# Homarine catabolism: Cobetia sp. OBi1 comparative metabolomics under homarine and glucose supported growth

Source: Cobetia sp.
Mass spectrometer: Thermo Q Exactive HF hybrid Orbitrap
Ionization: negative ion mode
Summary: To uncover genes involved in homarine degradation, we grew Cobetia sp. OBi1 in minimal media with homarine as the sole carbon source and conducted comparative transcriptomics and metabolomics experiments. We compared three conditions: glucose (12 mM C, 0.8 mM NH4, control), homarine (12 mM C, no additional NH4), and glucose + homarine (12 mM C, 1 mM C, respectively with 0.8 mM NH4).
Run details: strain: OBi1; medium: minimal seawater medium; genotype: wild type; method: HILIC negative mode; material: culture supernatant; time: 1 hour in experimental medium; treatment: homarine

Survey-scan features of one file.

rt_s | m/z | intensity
648 | 106.040 | 4.6e6
648 | 83.024 | 1.0e6
648 | 232.925 | 9.1e5
648 | 61.987 | 6.9e6
649 | 214.080 | 5.8e5
656 | 351.042 | 3.1e6
660 | 61.987 | 5.8e6
662 | 61.987 | 6.7e6
662 | 95.979 | 9.1e5
664 | 106.040 | 4.4e6
664 | 107.035 | 1.4e6
664 | 83.024 | 7.5e5
664 | 109.040 | 7.3e5
664 | 132.056 | 7.3e5
664 | 91.029 | 5.6e5
664 | 145.051 | 4.9e5
666 | 96.976 | 6.1e5
667 | 61.987 | 5.8e6
668 | 135.944 | 1.3e6
674 | 229.018 | 2.5e6
677 | 61.987 | 5.8e6
679 | 107.035 | 1.0e6
679 | 132.056 | 6.3e5
679 | 145.051 | 5.6e5
680 | 80.964 | 1.1e6
682 | 172.957 | 6.5e6
685 | 146.045 | 8.3e5
685 | 96.976 | 7.4e5
689 | 61.987 | 6.2e6
693 | 206.952 | 5.2e5
695 | 95.979 | 1.0e6
701 | 91.029 | 6.7e5
701 | 65.013 | 6.5e5
703 | 154.947 | 2.3e6
704 | 76.969 | 1.9e6
707 | 145.051 | 4.5e5
711 | 61.987 | 5.5e6
711 | 214.082 | 4.8e5
714 | 61.987 | 5.0e6
715 | 165.019 | 7.1e5
719 | 202.018 | 4.4e5
722 | 214.082 | 4.5e5
724 | 121.044 | 8.3e6
724 | 77.054 | 5.4e5
724 | 132.056 | 5.4e5
725 | 61.987 | 5.6e6
725 | 74.993 | 9.1e5
725 | 117.018 | 5.3e5
726 | 76.969 | 1.4e6
726 | 171.016 | 1.4e6
729 | 107.035 | 9.4e5
737 | 61.987 | 5.2e6
739 | 107.035 | 1.0e6
745 | 416.146 | 4.9e5
746 | 353.150 | 5.9e6
746 | 352.147 | 7.6e5
750 | 103.003 | 7.1e5
752 | 61.987 | 4.2e6
753 | 107.035 | 1.2e6
753 | 145.051 | 5.7e5
754 | 74.993 | 9.7e5
756 | 165.019 | 8.8e5
761 | 61.987 | 4.1e6
763 | 133.013 | 7.5e5
764 | 76.969 | 8.9e5
766 | 61.987 | 4.6e6
767 | 145.051 | 5.5e5
768 | 107.035 | 1.2e6
774 | 200.986 | 5.7e5
774 | 214.082 | 5.6e5
776 | 61.987 | 4.8e6
781 | 90.970 | 7.1e5
783 | 61.987 | 4.3e6
784 | 76.969 | 7.4e5
788 | 214.082 | 4.9e5
791 | 61.987 | 3.9e6
801 | 155.988 | 2.3e6
801 | 100.490 | 4.8e5
802 | 200.986 | 3.5e7
802 | 99.988 | 5.9e6
802 | 171.983 | 4.9e5
803 | 61.987 | 4.1e6
803 | 374.952 | 5.3e5
803 | 424.963 | 4.3e5
808 | 204.497 | 4.7e5
809 | 106.040 | 5.4e6
809 | 107.035 | 1.7e6
809 | 132.056 | 9.3e5
809 | 91.029 | 9.0e5
809 | 145.051 | 8.4e5
809 | 92.024 | 5.1e5
809 | 65.013 | 4.7e5
809 | 131.035 | 4.6e5
809 | 136.051 | 4.4e5
809 | 148.051 | 4.4e5
809 | 163.062 | 4.4e5
811 | 61.987 | 3.9e6
814 | 74.993 | 1.0e6
822 | 61.987 | 4.0e6
827 | 61.987 | 4.7e6
830 | 216.981 | 9.2e5
834 | 88.987 | 1.6e6
835 | 210.972 | 5.2e5
836 | 80.964 | 1.0e6
836 | 230.997 | 6.3e5
839 | 138.970 | 5.8e6
843 | 61.995 | 1.1e7
844 | 195.927 | 4.6e5
845 | 194.927 | 2.6e7
845 | 215.074 | 8.1e5
845 | 136.939 | 8.0e5
845 | 118.941 | 7.9e5
845 | 216.909 | 5.8e5
846 | 96.959 | 1.2e8
846 | 61.996 | 9.6e5
846 | 97.958 | 9.1e5
846 | 196.931 | 4.6e5
847 | 196.923 | 2.5e6
847 | 107.035 | 1.1e6
848 | 174.937 | 5.1e5
851 | 61.987 | 4.6e6
852 | 116.928 | 5.2e5
854 | 106.040 | 3.3e6
854 | 145.051 | 5.0e5
854 | 194.906 | 4.5e5
855 | 83.024 | 1.1e6
855 | 109.040 | 1.0e6
857 | 61.987 | 4.7e6
857 | 65.013 | 7.5e5
862 | 90.970 | 7.5e5
863 | 145.051 | 4.3e5
866 | 132.056 | 6.8e5
867 | 80.964 | 7.4e5
877 | 137.940 | 4.8e5
883 | 61.987 | 3.7e6
883 | 109.040 | 9.7e5
883 | 80.964 | 9.4e5
884 | 61.996 | 6.4e5
885 | 74.993 | 1.2e6
890 | 61.987 | 3.8e6
890 | 107.035 | 1.3e6
890 | 83.024 | 1.1e6
890 | 145.051 | 5.3e5
893 | 96.959 | 6.8e5
899 | 61.996 | 7.3e5
900 | 137.940 | 5.4e5
904 | 106.040 | 3.1e6
904 | 132.056 | 5.8e5
916 | 74.993 | 1.2e6
917 | 61.987 | 3.6e6
924 | 65.013 | 4.8e5
924 | 145.051 | 4.7e5
924 | 68.013 | 4.5e5
925 | 61.987 | 3.3e6
933 | 61.987 | 3.4e6
934 | 214.082 | 4.5e5
935 | 61.996 | 6.5e5
938 | 137.940 | 6.3e5
942 | 74.993 | 1.1e6
947 | 145.051 | 4.7e5
951 | 94.992 | 4.6e5
952 | 61.987 | 2.9e6
961 | 61.987 | 3.4e6
969 | 145.051 | 5.3e5
977 | 61.987 | 5.2e6
978 | 283.265 | 1.1e6
978 | 311.169 | 7.0e5
978 | 325.185 | 5.5e5
979 | 61.987 | 3.0e6
984 | 106.040 | 4.9e6
984 | 107.035 | 1.7e6
984 | 83.024 | 1.5e6
984 | 109.040 | 1.5e6
984 | 132.056 | 9.0e5
984 | 145.051 | 7.2e5
984 | 65.013 | 6.8e5
984 | 68.013 | 5.6e5
984 | 92.024 | 4.9e5
984 | 163.062 | 4.8e5
984 | 148.051 | 4.8e5
984 | 131.036 | 4.8e5
984 | 136.051 | 4.4e5
987 | 61.987 | 3.0e6
987 | 214.081 | 5.2e5
991 | 137.940 | 6.5e5
992 | 80.964 | 1.0e6
992 | 131.036 | 4.7e5
995 | 61.987 | 3.2e6
995 | 90.970 | 1.0e6
995 | 61.996 | 7.2e5
1003 | 61.987 | 3.3e6
1011 | 61.996 | 6.6e5
1018 | 61.996 | 6.4e5
1019 | 145.051 | 7.8e5
1019 | 131.036 | 6.9e5
1019 | 130.040 | 4.9e5
1019 | 105.045 | 4.8e5
1019 | 118.040 | 4.7e5
1019 | 121.051 | 4.5e5
1025 | 61.987 | 3.1e6
